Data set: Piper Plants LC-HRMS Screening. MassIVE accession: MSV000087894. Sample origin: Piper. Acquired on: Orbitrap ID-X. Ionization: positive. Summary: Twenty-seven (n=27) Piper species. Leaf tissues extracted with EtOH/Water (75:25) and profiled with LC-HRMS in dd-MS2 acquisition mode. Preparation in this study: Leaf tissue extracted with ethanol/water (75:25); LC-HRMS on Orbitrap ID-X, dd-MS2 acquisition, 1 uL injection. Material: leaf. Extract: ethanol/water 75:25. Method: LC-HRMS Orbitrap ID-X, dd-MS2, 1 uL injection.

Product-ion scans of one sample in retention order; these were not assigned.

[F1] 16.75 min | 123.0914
53.0385:3 54.0419:1 55.0540:6 65.0383:2 67.0414:4 67.0539:5 79.0539:6 80.0492:2 80.0572:6 81.0695:6 82.0648:30 93.0698:1 96.0808:1 99.9723:1 106.0650:1 107.0678:1 108.0678:4 108.0761:2 123.0913:100

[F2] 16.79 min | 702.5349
87.0446:11 89.0608:95 91.0584:21 133.0879:36 149.0471:30 167.0578:12 177.1145:5 223.0677:45 225.0462:19 268.9832:21 281.0563:30 285.0150:68 299.0669:59 324.9883:7 341.0242:33 355.0755:100 359.0345:57 562.8719:6 617.8870:6

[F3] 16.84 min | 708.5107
89.0608:3 383.1472:4 439.2109:24 495.1891:3 495.2740:100 551.3378:39 607.4018:8

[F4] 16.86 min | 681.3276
496.2663:6 503.2433:37 549.2852:40 575.2656:11 576.2746:3 593.2752:100 607.2908:11 635.2855:7

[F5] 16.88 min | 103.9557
58.0650:23 59.9896:5 60.0806:100 62.9288:35

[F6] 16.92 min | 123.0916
53.0384:1 54.0417:1 55.0541:5 65.0384:2 67.0414:5 67.0541:2 79.0540:5 80.0493:3 80.0573:7 81.0697:3 82.0649:30 106.0649:1 108.0680:2 108.0761:2 123.0914:100

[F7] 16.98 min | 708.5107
383.1482:5 439.2114:25 495.1888:4 495.2744:100 551.3386:38 607.4028:7

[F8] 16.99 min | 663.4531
383.1404:13 439.2033:49 495.2654:100 551.3273:13

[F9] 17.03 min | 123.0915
53.0385:2 55.0541:6 65.0384:2 67.0415:4 67.0540:2 79.0540:5 80.0491:3 80.0574:7 81.0697:3 82.0649:32 108.0680:2 108.0763:2 123.0915:100

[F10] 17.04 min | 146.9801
64.9271:100 79.0540:4 105.9537:12 123.9643:6

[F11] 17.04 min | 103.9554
58.0649:21 60.0806:100 62.9288:28

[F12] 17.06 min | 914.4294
119.0861:100 216.0869:5 223.0529:8 223.1220:5 226.9888:18 255.3054:5 263.0853:18 287.2545:5 341.0618:5 341.1325:10 362.2707:6 412.7178:5 479.1421:6 517.2449:7 531.1862:5 539.1765:10 549.2540:9 555.1722:8 557.1918:7 673.2538:9 869.3841:10

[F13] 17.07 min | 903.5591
460.2248:6 473.2340:10 487.2482:6 491.2083:22 492.2120:27 515.2430:10 519.2375:5 523.2311:5 533.2515:6 535.2332:7 536.2338:8 547.2372:7 549.2211:8 550.2184:14 551.2291:16 552.2323:18 563.2286:28 564.2314:48 565.2438:100 575.2593:15 581.2405:13 582.2402:9 591.2582:9 592.2598:17 593.2488:21 595.2533:28 596.2586:31 597.2675:9 607.2526:16 608.2441:6 609.2333:25 610.2386:24 623.2465:8 624.2563:90 625.2618:96 903.5523:14

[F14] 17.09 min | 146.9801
64.9270:100 79.0540:4 105.9536:13 123.9642:6

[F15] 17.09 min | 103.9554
58.0653:23 59.0731:10 60.0810:100 62.9293:39

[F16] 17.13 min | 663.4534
327.0779:3 383.1409:12 439.2032:48 495.2657:100 551.3281:12

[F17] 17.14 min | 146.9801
64.9270:100 79.0540:4 105.9536:13 123.9642:6

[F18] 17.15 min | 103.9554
58.0649:23 59.0727:5 60.0806:100 62.9288:31

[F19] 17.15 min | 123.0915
53.0387:2 55.0545:5 65.0388:2 67.0418:5 67.0544:3 79.0545:5 80.0496:3 80.0578:7 81.0702:3 82.0654:32 106.0656:1 108.0686:2 108.0768:2 123.0922:100

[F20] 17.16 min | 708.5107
383.1476:5 439.2109:24 495.1883:4 495.2740:100 551.3379:40 607.4009:6

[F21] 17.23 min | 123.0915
53.0385:2 55.0541:5 65.0384:2 67.0414:5 67.0540:2 79.0540:5 80.0492:2 80.0573:7 81.0696:3 82.0649:33 107.0682:1 108.0682:2 108.0763:2 123.0914:100

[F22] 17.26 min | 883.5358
105.9839:3 110.1188:4 114.0632:3 137.1333:5 193.9071:5 280.3318:6 392.4557:7 533.2552:76 592.2683:53 593.2761:100

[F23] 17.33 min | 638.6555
240.8198:3 281.2943:5 282.2795:22 283.2831:17 300.3090:5 309.3261:25 310.3118:90 311.3140:100 327.3367:23 328.3401:27 524.3194:4 578.3176:3

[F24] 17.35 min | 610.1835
239.0952:4 281.2954:27 282.2793:97 285.0100:7 299.0618:6 299.3059:25 309.3265:29 310.3104:100 327.3368:25 355.0697:7

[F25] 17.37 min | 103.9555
58.0649:24 59.0728:9 60.0806:100 62.9288:23

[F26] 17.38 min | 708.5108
383.1479:5 439.2108:28 495.1885:3 495.2737:100 551.3376:39 607.4020:7

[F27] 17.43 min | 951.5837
253.1329:19 371.8120:4 400.1635:15 418.1482:4 418.2118:100 424.7928:4 445.1982:8 446.2061:16 460.1844:16 467.2127:3 481.2183:6 484.1288:11 505.2220:14 506.2248:21 507.2012:7 508.2053:5 521.2170:5 522.2260:5 523.2324:87 525.2102:10 533.2161:6 539.2269:13 540.2362:14 549.2130:14 554.2139:4 555.2196:5 565.2419:5 567.2203:8 577.2078:6 581.2419:4 609.2327:16 613.2649:28 615.6705:3 627.2430:85

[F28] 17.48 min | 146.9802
64.9270:100 79.0540:4 105.9536:8 123.9642:11

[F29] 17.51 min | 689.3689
89.0595:13 115.0454:5 238.2703:5 264.0662:5 459.2208:9 499.6782:6 519.2397:14 561.2884:11 588.2678:7 601.3210:10 620.3000:24 629.3497:56 655.5048:5 660.3281:7 689.3705:100

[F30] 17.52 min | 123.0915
53.0384:2 55.0541:5 65.0383:2 67.0414:5 67.0540:3 79.0540:4 80.0492:2 80.0573:7 81.0696:3 82.0649:32 108.0681:2 108.0764:3 123.0914:100

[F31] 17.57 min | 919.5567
238.1481:13 280.1596:28 477.2323:20 495.2426:13 504.2208:19 505.2245:16 519.2388:24 521.2225:36 522.2350:12 523.2354:15 531.2042:13 535.2404:12 537.2519:60 539.2362:21 547.2343:29 548.2202:11 549.2188:60 553.2496:31 562.2222:12 563.2322:37 565.2496:53 571.2601:40 580.2349:19 581.2437:96 591.2280:25 595.2607:26 597.2518:26 598.2452:25 599.2545:39 609.2401:13 612.2606:14 613.2686:30 623.2532:55 626.2477:11 640.2536:14 641.2656:100

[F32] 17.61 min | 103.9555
58.0650:22 59.0727:6 60.0806:100 62.9289:26

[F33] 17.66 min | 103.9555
58.0654:17 60.0810:100 62.9292:21 65.0439:5

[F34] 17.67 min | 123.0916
53.0387:2 54.0421:1 55.0544:4 65.0389:2 67.0419:6 67.0545:2 79.0545:6 80.0499:3 80.0579:7 81.0702:3 82.0654:33 107.0692:1 108.0687:2 108.0769:3 123.0922:100

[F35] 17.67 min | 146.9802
64.9274:100 79.0544:4 105.9543:12 123.9650:6

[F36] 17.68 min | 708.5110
383.1475:5 439.2106:25 495.2736:100 551.3372:40 607.4005:6

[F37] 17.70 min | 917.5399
479.2122:6 480.2209:3 491.2493:6 506.1979:3 507.2416:7 508.2494:6 516.2192:4 517.2276:100 518.2309:65 524.2436:6 533.2233:3 534.2294:5 535.2380:37 536.2411:10 550.2325:4 551.2329:48 552.2411:89 561.2186:27 579.2286:47 580.2317:24 593.2444:12 595.2592:13 611.2549:11 620.2308:11 621.2396:29 639.2512:15

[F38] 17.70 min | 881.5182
473.1955:8 474.2018:10 475.2082:8 518.2256:3 519.2365:5 533.2195:7 534.2221:10 545.2163:12 546.2207:24 547.2328:100 548.2346:13 575.2165:3 579.2590:19 605.2357:7 606.2443:33 607.2528:53 608.2564:3

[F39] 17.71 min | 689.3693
89.0595:3 459.2193:12 499.2501:3 519.2402:12 528.2878:2 529.2961:3 559.2703:2 560.2802:5 561.2873:16 573.2911:2 588.2776:7 592.2755:2 600.3056:3 601.3204:7 605.2755:4 620.3003:29 629.3493:62 630.3535:3 631.2911:2 634.3142:2 657.3455:4 660.3327:8 661.3447:6 689.3702:100

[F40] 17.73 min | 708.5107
383.1474:4 439.2108:26 495.1883:3 495.2737:100 551.3376:45 607.4003:7
